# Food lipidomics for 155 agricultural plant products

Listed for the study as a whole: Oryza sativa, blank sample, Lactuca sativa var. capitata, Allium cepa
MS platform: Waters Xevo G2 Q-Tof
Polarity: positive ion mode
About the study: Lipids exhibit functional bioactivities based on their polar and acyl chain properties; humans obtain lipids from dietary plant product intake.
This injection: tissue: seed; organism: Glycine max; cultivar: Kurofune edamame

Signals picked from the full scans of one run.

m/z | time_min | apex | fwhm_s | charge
267.1599 | 1.13 | 8.6e2 | 3 | -
246.1701 | 1.13 | 8.3e2 | 5 | -
211.0980 | 1.13 | 7.8e2 | 1 | -
241.1417 | 1.13 | 1.2e3 | 2 | -
123.0778 | 1.13 | 1.1e3 | 2 | -
137.0974 | 1.13 | 8.2e2 | 5 | -
125.0989 | 1.13 | 7.7e2 | 1 | -
203.1286 | 1.13 | 6.9e2 | 2 | -
269.2444 | 1.14 | 1.5e3 | 2 | -
262.1625 | 1.14 | 9.7e2 | 3 | -
171.1521 | 1.14 | 8.6e2 | 3 | -
187.0971 | 1.14 | 7.7e2 | 15 | -
280.1572 | 1.14 | 6.5e2 | 3 | -
244.1535 | 1.14 | 6.4e2 | 1 | -
271.1915 | 1.14 | 6.3e2 | 1 | -
185.0809 | 1.14 | 5.6e2 | 3 | -
251.1870 | 1.14 | 9.7e2 | 1 | -
199.1697 | 1.14 | 6.7e2 | 2 | -
139.0497 | 1.14 | 1.1e3 | 12 | -
187.0932 | 1.14 | 8.3e2 | 3 | -
276.1763 | 1.14 | 6.1e2 | 2 | -
318.1906 | 1.14 | 6.1e2 | 5 | -
167.1053 | 1.15 | 1.1e3 | 5 | -
197.1159 | 1.15 | 1.0e3 | 11 | -
195.1250 | 1.15 | 9.4e2 | 4 | -
185.1150 | 1.15 | 8.4e2 | 3 | -
207.1669 | 1.15 | 6.8e2 | 1 | -
179.1415 | 1.15 | 6.7e2 | 2 | -
288.2476 | 1.15 | 5.5e2 | 3 | -
267.1538 | 1.15 | 8.7e2 | 2 | -
239.1632 | 1.15 | 7.7e2 | 3 | -
295.1925 | 1.15 | 7.5e2 | 2 | -
179.1067 | 1.15 | 7.0e2 | 4 | -
235.1717 | 1.16 | 6.2e2 | 3 | -
239.1995 | 1.16 | 6.0e2 | 5 | -
251.1246 | 1.16 | 5.8e2 | 3 | -
227.1657 | 1.16 | 5.5e2 | 5 | -
209.1127 | 1.16 | 1.3e3 | 2 | -
269.2470 | 1.16 | 1.1e3 | 2 | -
235.1293 | 1.16 | 6.5e2 | 2 | -
227.2007 | 1.17 | 1.0e3 | 5 | -
269.1395 | 1.17 | 7.8e2 | 2 | -
155.0718 | 1.17 | 7.0e2 | 1 | -
135.0986 | 1.17 | 5.6e2 | 1 | -
211.1347 | 1.17 | 1.7e3 | 5 | -
274.1637 | 1.17 | 7.6e2 | 8 | -
280.1626 | 1.17 | 7.3e2 | 2 | -
251.1302 | 1.17 | 5.9e2 | 2 | -
257.1375 | 1.17 | 5.7e2 | 3 | -
193.1205 | 1.17 | 5.5e2 | 3 | -
223.1304 | 1.17 | 5.4e2 | 2 | -
171.1477 | 1.17 | 1.1e3 | 7 | -
241.1438 | 1.17 | 9.3e2 | 5 | -
127.0733 | 1.17 | 7.7e2 | 2 | -
183.1373 | 1.17 | 7.4e2 | 4 | -
245.1380 | 1.17 | 6.9e2 | 2 | -
195.1400 | 1.17 | 6.7e2 | 2 | -
199.1648 | 1.17 | 5.9e2 | 5 | -
190.9558 | 1.18 | 1.2e3 | 5 | -
391.2821 | 1.18 | 8.3e2 | 11 | -
243.1214 | 1.18 | 7.0e2 | 2 | -
279.1931 | 1.18 | 5.8e2 | 3 | -
235.1679 | 1.18 | 5.5e2 | 3 | -
269.1755 | 1.18 | 5.5e2 | 2 | -
217.1078 | 1.18 | 5.6e2 | 2 | -
171.0665 | 1.19 | 1.4e3 | 2 | -
199.0956 | 1.19 | 1.0e3 | 4 | -
209.1172 | 1.19 | 9.9e2 | 4 | -
103.9525 | 1.19 | 6.2e2 | 2 | -
213.1117 | 1.19 | 1.4e3 | 7 | -
255.1573 | 1.19 | 1.1e3 | 3 | -
167.1093 | 1.20 | 1.1e3 | 4 | -
225.1098 | 1.20 | 1.1e3 | 3 | -
190.9578 | 1.20 | 9.5e2 | 7 | -
204.1246 | 1.20 | 6.5e2 | 3 | -
211.1685 | 1.20 | 6.4e2 | 3 | -
229.1055 | 1.20 | 6.1e2 | 4 | -
272.1854 | 1.20 | 5.6e2 | 2 | -
246.1720 | 1.20 | 9.1e2 | 2 | -
167.0695 | 1.20 | 7.4e2 | 2 | -
253.1394 | 1.20 | 7.3e2 | 8 | -
229.1427 | 1.21 | 1.3e3 | 10 | -
253.1437 | 1.21 | 1.0e3 | 6 | -
318.1881 | 1.21 | 9.2e2 | 2 | -
121.1001 | 1.21 | 6.3e2 | 5 | -
295.1551 | 1.21 | 5.9e2 | 2 | -
215.1268 | 1.21 | 5.4e2 | 3 | -
165.0949 | 1.21 | 7.3e2 | 2 | -
223.1348 | 1.21 | 7.2e2 | 3 | -
251.1242 | 1.21 | 6.0e2 | 2 | -
169.1226 | 1.22 | 7.6e2 | 3 | -
195.0993 | 1.22 | 7.2e2 | 2 | -
271.1540 | 1.22 | 7.2e2 | 3 | -
197.1577 | 1.22 | 5.9e2 | 4 | -
271.1872 | 1.23 | 7.6e2 | 1 | -
101.0592 | 1.23 | 7.1e2 | 3 | -
316.3237 | 1.23 | 6.1e2 | 3 | -
277.2157 | 1.23 | 1.4e3 | 4 | -
201.1127 | 1.23 | 1.1e3 | 13 | -
269.1386 | 1.23 | 1.0e3 | 3 | -
297.2466 | 1.23 | 6.2e2 | 4 | -
283.1545 | 1.23 | 6.2e2 | 3 | -
157.0859 | 1.24 | 1.5e3 | 10 | -
197.1204 | 1.24 | 9.1e2 | 3 | -
119.0857 | 1.24 | 7.2e2 | 4 | -
255.1219 | 1.24 | 6.3e2 | 4 | -
146.9767 | 1.24 | 1.1e3 | 2 | -
255.1630 | 1.24 | 1.0e3 | 4 | -
279.2298 | 1.24 | 6.8e2 | 5 | -
179.1040 | 1.24 | 6.6e2 | 6 | -
193.1305 | 1.24 | 5.4e2 | 2 | -
246.1694 | 1.24 | 1.1e3 | 24 | -
171.1008 | 1.24 | 1.1e3 | 14 | -
251.1641 | 1.24 | 6.2e2 | 5 | -
239.1327 | 1.25 | 1.1e3 | 1 | -
193.1194 | 1.25 | 6.3e2 | 3 | -
197.1482 | 1.25 | 5.4e2 | 3 | -
260.1502 | 1.25 | 1.2e3 | 2 | -
243.1209 | 1.25 | 8.7e2 | 3 | -
251.1598 | 1.25 | 6.6e2 | 3 | -
225.1454 | 1.25 | 6.1e2 | 2 | -
228.1961 | 1.26 | 1.5e3 | 19 | -
245.1412 | 1.26 | 1.1e3 | 2 | -
213.1454 | 1.26 | 8.5e2 | 2 | -
199.1698 | 1.26 | 7.3e2 | 13 | -
195.1070 | 1.26 | 6.6e2 | 2 | -
231.1575 | 1.26 | 5.4e2 | 2 | -
211.1344 | 1.26 | 1.6e3 | 5 | -
111.0816 | 1.26 | 7.3e2 | 3 | -
244.1579 | 1.26 | 7.2e2 | 5 | -
195.1348 | 1.27 | 9.5e2 | 7 | -
200.1996 | 1.27 | 7.6e2 | 2 | -
267.2299 | 1.27 | 5.6e2 | 7 | -
257.2090 | 1.27 | 8.6e2 | 1 | -
223.1393 | 1.27 | 6.5e2 | 2 | -
269.1688 | 1.27 | 1.1e3 | 3 | -
271.1510 | 1.27 | 9.0e2 | 2 | -
211.0987 | 1.28 | 1.3e3 | 2 | -
265.2114 | 1.28 | 8.7e2 | 2 | -
288.1821 | 1.28 | 8.1e2 | 3 | -
155.0683 | 1.28 | 6.6e2 | 3 | -
265.1320 | 1.28 | 6.4e2 | 2 | -
259.1868 | 1.28 | 1.7e3 | 6 | -
167.1098 | 1.28 | 1.0e3 | 2 | -
251.1299 | 1.28 | 6.6e2 | 7 | -
300.1857 | 1.28 | 6.1e2 | 3 | -
518.3188 | 1.29 | 1.5e3 | 3 | -
223.1296 | 1.29 | 6.0e2 | 1 | -
253.1468 | 1.29 | 8.9e2 | 2 | -
115.0751 | 1.29 | 8.5e2 | 4 | -
285.1313 | 1.29 | 6.7e2 | 3 | -
199.1401 | 1.29 | 6.2e2 | 3 | -
183.1364 | 1.29 | 5.5e2 | 6 | -
185.1178 | 1.30 | 1.3e3 | 9 | -
146.9801 | 1.30 | 1.2e3 | 12 | -
269.1434 | 1.30 | 6.4e2 | 2 | -
260.1526 | 1.31 | 7.9e2 | 2 | -
243.1152 | 1.31 | 6.7e2 | 6 | -
316.2825 | 1.31 | 5.8e2 | 3 | -
259.1900 | 1.31 | 1.8e3 | 3 | 1
195.1210 | 1.31 | 8.9e2 | 3 | -
225.1499 | 1.31 | 6.2e2 | 6 | -
190.9569 | 1.33 | 1.4e3 | 21 | -
253.1428 | 1.33 | 1.1e3 | 9 | -
301.1363 | 1.33 | 8.9e2 | 5 | -
272.1508 | 1.33 | 8.3e2 | 7 | -
268.1748 | 1.33 | 7.6e2 | 4 | -
125.0964 | 1.33 | 6.0e2 | 5 | -
199.1738 | 1.33 | 5.8e2 | 5 | -
188.9580 | 1.34 | 2.0e3 | 34 | -
288.1772 | 1.34 | 1.4e3 | 5 | -
244.1537 | 1.34 | 9.6e2 | 9 | -
225.1076 | 1.34 | 9.2e2 | 7 | -
183.1010 | 1.35 | 1.9e3 | 35 | -
241.1427 | 1.35 | 9.3e2 | 14 | -
295.1892 | 1.35 | 6.2e2 | 10 | -
151.1127 | 1.36 | 6.5e2 | 4 | -
391.2879 | 1.37 | 6.7e2 | 5 | -
213.1113 | 1.38 | 1.6e3 | 7 | 1
171.1487 | 1.38 | 1.2e3 | 9 | -
167.1064 | 1.38 | 1.1e3 | 17 | -
111.0778 | 1.38 | 1.1e3 | 3 | -
137.0961 | 1.38 | 7.8e2 | 9 | -
304.1752 | 1.38 | 7.1e2 | 9 | -
181.1219 | 1.38 | 6.4e2 | 6 | -
157.0847 | 1.39 | 1.3e3 | 14 | -
170.1312 | 1.39 | 1.2e3 | 3 | -
113.0584 | 1.39 | 1.1e3 | 2 | -
139.0750 | 1.39 | 9.3e2 | 3 | -
273.1798 | 1.39 | 7.7e2 | 4 | -
243.1226 | 1.39 | 7.3e2 | 7 | -
245.1379 | 1.39 | 6.9e2 | 3 | -
237.1435 | 1.40 | 1.2e3 | 2 | -
179.1072 | 1.40 | 7.5e2 | 13 | -
211.0952 | 1.40 | 7.1e2 | 4 | -
255.1934 | 1.41 | 6.6e2 | 5 | -
271.1535 | 1.42 | 7.1e2 | 3 | -
239.1568 | 1.42 | 7.0e2 | 3 | -
187.0975 | 1.42 | 6.9e2 | 5 | -
283.1498 | 1.42 | 6.6e2 | 3 | -
215.1258 | 1.43 | 5.8e2 | 3 | -
165.0935 | 1.43 | 5.7e2 | 4 | -
228.1986 | 1.43 | 1.4e3 | 5 | -
155.1053 | 1.43 | 1.2e3 | 8 | -
295.2244 | 1.44 | 1.1e3 | 1 | -
127.0746 | 1.44 | 7.5e2 | 5 | -
255.1229 | 1.44 | 6.5e2 | 3 | -
229.1438 | 1.44 | 1.6e3 | 7 | -
197.1538 | 1.44 | 1.1e3 | 7 | -
277.2174 | 1.45 | 1.8e3 | 3 | -
255.1577 | 1.45 | 1.4e3 | 19 | -
197.1174 | 1.45 | 9.6e2 | 4 | -
267.1270 | 1.45 | 8.7e2 | 2 | -
237.1507 | 1.45 | 7.4e2 | 2 | -
274.1995 | 1.45 | 7.3e2 | 2 | -
151.0972 | 1.45 | 6.7e2 | 2 | -
271.1888 | 1.45 | 6.5e2 | 6 | -
239.1238 | 1.45 | 6.1e2 | 3 | -
157.0812 | 1.45 | 6.1e2 | 3 | -
269.1366 | 1.45 | 7.2e2 | 10 | -
253.1795 | 1.45 | 6.5e2 | 10 | -
280.1652 | 1.46 | 1.0e3 | 4 | -
476.2774 | 1.46 | 1.0e3 | 4 | -
111.0791 | 1.46 | 6.3e2 | 4 | -
288.1890 | 1.46 | 6.3e2 | 2 | -
101.0575 | 1.46 | 6.0e2 | 3 | -
277.2134 | 1.46 | 2.0e3 | 3 | -
244.1545 | 1.46 | 9.4e2 | 6 | -
301.1447 | 1.46 | 7.1e2 | 8 | -
228.1312 | 1.46 | 6.9e2 | 2 | -
279.1877 | 1.46 | 5.9e2 | 3 | -
195.1335 | 1.46 | 1.5e3 | 2 | -
185.1130 | 1.46 | 8.3e2 | 3 | -
195.1130 | 1.46 | 6.9e2 | 3 | -
181.0888 | 1.46 | 6.3e2 | 1 | -
197.1484 | 1.46 | 5.7e2 | 2 | -
283.1504 | 1.47 | 8.3e2 | 1 | -
247.2255 | 1.47 | 7.2e2 | 3 | -
239.1635 | 1.47 | 6.4e2 | 1 | -
209.1178 | 1.47 | 1.3e3 | 3 | -
195.1241 | 1.47 | 7.4e2 | 3 | -
169.1247 | 1.47 | 6.1e2 | 2 | -
280.1598 | 1.48 | 1.1e3 | 4 | -
280.2337 | 1.48 | 1.1e3 | 2 | -
225.1476 | 1.48 | 6.3e2 | 1 | -
193.1493 | 1.48 | 6.0e2 | 6 | -
211.0944 | 1.48 | 6.3e2 | 2 | -
302.1963 | 1.48 | 6.2e2 | 4 | -
248.1493 | 1.48 | 5.4e2 | 3 | -
269.2462 | 1.49 | 1.8e3 | 7 | -
267.1447 | 1.49 | 1.5e3 | 3 | -
245.1444 | 1.49 | 7.0e2 | 3 | -
271.1920 | 1.49 | 5.8e2 | 2 | -
251.1269 | 1.50 | 1.0e3 | 2 | -
269.1750 | 1.50 | 9.6e2 | 7 | -
181.0848 | 1.50 | 9.3e2 | 2 | -
141.0929 | 1.50 | 9.0e2 | 2 | -
139.0754 | 1.50 | 7.7e2 | 4 | -
151.0946 | 1.50 | 7.3e2 | 3 | -
317.2107 | 1.50 | 7.0e2 | 3 | -
319.2283 | 1.50 | 8.3e2 | 4 | -
253.1401 | 1.50 | 7.9e2 | 2 | -
283.1849 | 1.50 | 7.4e2 | 1 | -
281.2519 | 1.50 | 6.6e2 | 4 | -
283.2616 | 1.50 | 5.6e2 | 2 | -
139.1078 | 1.50 | 5.5e2 | 2 | -
147.9302 | 1.50 | 2.1e3 | 7 | -
225.1094 | 1.50 | 1.1e3 | 4 | -
494.3253 | 1.50 | 8.8e2 | 2 | -
213.1122 | 1.51 | 1.4e3 | 14 | -
391.2859 | 1.51 | 7.7e2 | 7 | -
115.0772 | 1.51 | 6.9e2 | 5 | -
255.1921 | 1.51 | 6.7e2 | 10 | -
304.1713 | 1.51 | 5.9e2 | 4 | -
129.1041 | 1.51 | 5.7e2 | 3 | -
150.0254 | 1.51 | 5.5e2 | 2 | -
197.1180 | 1.51 | 1.1e3 | 3 | -
213.1873 | 1.51 | 9.8e2 | 2 | -
169.1226 | 1.51 | 6.3e2 | 13 | -
129.0995 | 1.51 | 6.1e2 | 3 | -
156.0752 | 1.51 | 5.9e2 | 3 | -
197.1584 | 1.51 | 5.7e2 | 2 | -
228.1919 | 1.52 | 1.1e3 | 4 | -
209.1143 | 1.52 | 1.1e3 | 5 | -
223.1325 | 1.52 | 8.2e2 | 8 | -
272.1599 | 1.52 | 5.6e2 | 1 | -
257.1413 | 1.52 | 5.6e2 | 2 | -
213.1488 | 1.52 | 1.1e3 | 2 | -
181.1209 | 1.52 | 7.3e2 | 7 | -
260.1486 | 1.53 | 1.4e3 | 4 | -
201.1116 | 1.53 | 1.1e3 | 14 | -
141.0883 | 1.53 | 1.1e3 | 4 | -
244.1543 | 1.53 | 9.8e2 | 9 | -
271.1546 | 1.53 | 9.2e2 | 4 | -
187.0950 | 1.53 | 9.5e2 | 2 | -
171.1456 | 1.53 | 8.6e2 | 2 | -
253.1785 | 1.53 | 8.4e2 | 5 | -
271.1494 | 1.53 | 7.8e2 | 2 | -
274.1632 | 1.53 | 7.2e2 | 8 | -
570.4632 | 1.53 | 6.6e2 | 2 | -
614.4829 | 1.53 | 5.7e2 | 1 | -
149.9306 | 1.54 | 1.6e3 | 7 | -
288.1752 | 1.54 | 1.4e3 | 2 | -
141.0910 | 1.54 | 1.1e3 | 16 | -
280.1625 | 1.54 | 9.7e2 | 2 | -
146.9816 | 1.54 | 8.8e2 | 4 | -
261.2411 | 1.54 | 7.2e2 | 4 | -
269.2404 | 1.54 | 1.5e3 | 2 | -
318.1851 | 1.54 | 1.1e3 | 2 | -
185.1188 | 1.54 | 8.4e2 | 1 | -
283.1557 | 1.54 | 6.5e2 | 4 | -
179.1064 | 1.54 | 5.7e2 | 2 | -
228.1968 | 1.55 | 1.5e3 | 3 | -
251.1824 | 1.55 | 1.1e3 | 7 | -
211.0966 | 1.55 | 9.8e2 | 12 | -
255.2273 | 1.55 | 9.8e2 | 3 | -
229.1123 | 1.55 | 6.4e2 | 3 | -
316.1682 | 1.55 | 6.3e2 | 5 | -
251.1243 | 1.55 | 5.6e2 | 7 | -
253.1447 | 1.56 | 1.2e3 | 3 | -
171.1489 | 1.56 | 1.2e3 | 7 | -
134.1159 | 1.56 | 6.0e2 | 13 | -
147.9327 | 1.56 | 1.3e3 | 4 | -
119.0883 | 1.56 | 1.2e3 | 8 | -
239.1237 | 1.56 | 7.0e2 | 3 | -
255.1997 | 1.56 | 6.6e2 | 5 | -
139.0423 | 1.56 | 6.3e2 | 2 | -
139.1124 | 1.56 | 6.1e2 | 11 | -
311.2874 | 1.57 | 1.8e3 | 4 | -
269.2457 | 1.57 | 1.7e3 | 4 | -
260.1489 | 1.57 | 1.2e3 | 15 | -
239.1288 | 1.57 | 1.1e3 | 4 | -
195.0980 | 1.57 | 1.0e3 | 3 | -
258.1317 | 1.57 | 7.0e2 | 2 | -
115.0738 | 1.58 | 6.9e2 | 7 | -
253.2138 | 1.58 | 6.0e2 | 7 | -
221.1516 | 1.58 | 5.6e2 | 6 | -
230.1428 | 1.58 | 5.4e2 | 4 | -
185.1153 | 1.59 | 1.1e3 | 3 | -
239.1650 | 1.59 | 6.4e2 | 5 | -
228.1933 | 1.60 | 1.3e3 | 6 | -
253.1376 | 1.60 | 8.7e2 | 4 | -
285.1666 | 1.60 | 8.7e2 | 9 | -
318.1903 | 1.60 | 7.3e2 | 4 | -
121.1000 | 1.60 | 7.1e2 | 4 | -
170.1281 | 1.61 | 1.5e3 | 15 | -
302.1922 | 1.61 | 5.5e2 | 3 | -
149.9280 | 1.62 | 1.3e3 | 3 | -
245.1394 | 1.62 | 6.9e2 | 13 | -
302.1519 | 1.62 | 6.2e2 | 2 | -
267.1287 | 1.62 | 5.6e2 | 5 | -
267.1451 | 1.62 | 1.3e3 | 4 | -
229.1441 | 1.62 | 1.3e3 | 10 | -
570.4607 | 1.62 | 8.2e2 | 3 | -
209.1202 | 1.62 | 7.7e2 | 5 | -
185.0776 | 1.62 | 7.6e2 | 9 | -
288.1809 | 1.62 | 7.4e2 | 8 | -
215.1272 | 1.63 | 6.3e2 | 12 | -
271.1524 | 1.63 | 6.0e2 | 5 | -
256.1590 | 1.63 | 6.0e2 | 6 | -
246.1701 | 1.63 | 5.9e2 | 5 | -
253.1777 | 1.63 | 5.8e2 | 3 | -
111.0818 | 1.63 | 5.8e2 | 12 | -
215.1649 | 1.63 | 5.5e2 | 16 | -
225.1521 | 1.63 | 5.5e2 | 6 | -
311.2937 | 1.64 | 1.2e3 | 4 | -
213.1459 | 1.64 | 1.0e3 | 5 | -
241.1439 | 1.64 | 9.6e2 | 4 | -
295.2256 | 1.64 | 9.5e2 | 4 | -
195.1393 | 1.64 | 8.0e2 | 4 | -
281.2462 | 1.64 | 7.5e2 | 10 | -
237.1535 | 1.64 | 5.5e2 | 7 | -
243.1238 | 1.65 | 7.6e2 | 3 | -
241.1404 | 1.65 | 7.3e2 | 9 | -
193.1278 | 1.65 | 5.5e2 | 7 | -
274.1651 | 1.66 | 1.1e3 | 5 | -
622.3892 | 1.66 | 1.0e3 | 3 | -
255.1630 | 1.66 | 8.9e2 | 4 | -
318.1878 | 1.66 | 7.7e2 | 6 | -
179.1046 | 1.66 | 7.2e2 | 7 | -
225.1115 | 1.66 | 6.7e2 | 6 | -
181.1238 | 1.66 | 6.5e2 | 8 | -
403.2378 | 1.67 | 1.1e3 | 8 | -
304.2996 | 1.67 | 9.0e2 | 4 | -
701.3676 | 1.67 | 7.4e2 | 3 | -
179.1085 | 1.67 | 6.9e2 | 11 | -
139.0746 | 1.67 | 6.2e2 | 7 | -
253.1466 | 1.68 | 1.2e3 | 3 | -
558.3092 | 1.68 | 6.3e2 | 3 | -
431.2530 | 1.69 | 8.6e2 | 4 | -
265.1399 | 1.69 | 5.8e2 | 11 | -
269.2491 | 1.70 | 1.9e3 | 8 | -
181.0871 | 1.70 | 8.6e2 | 13 | -
211.0945 | 1.70 | 6.5e2 | 9 | -
237.1729 | 1.71 | 9.9e2 | 7 | -
151.0997 | 1.71 | 7.2e2 | 5 | -
193.1231 | 1.71 | 7.1e2 | 5 | -
103.9536 | 1.71 | 6.6e2 | 6 | -
171.1006 | 1.72 | 1.9e3 | 4 | -
190.9560 | 1.72 | 1.2e3 | 8 | -
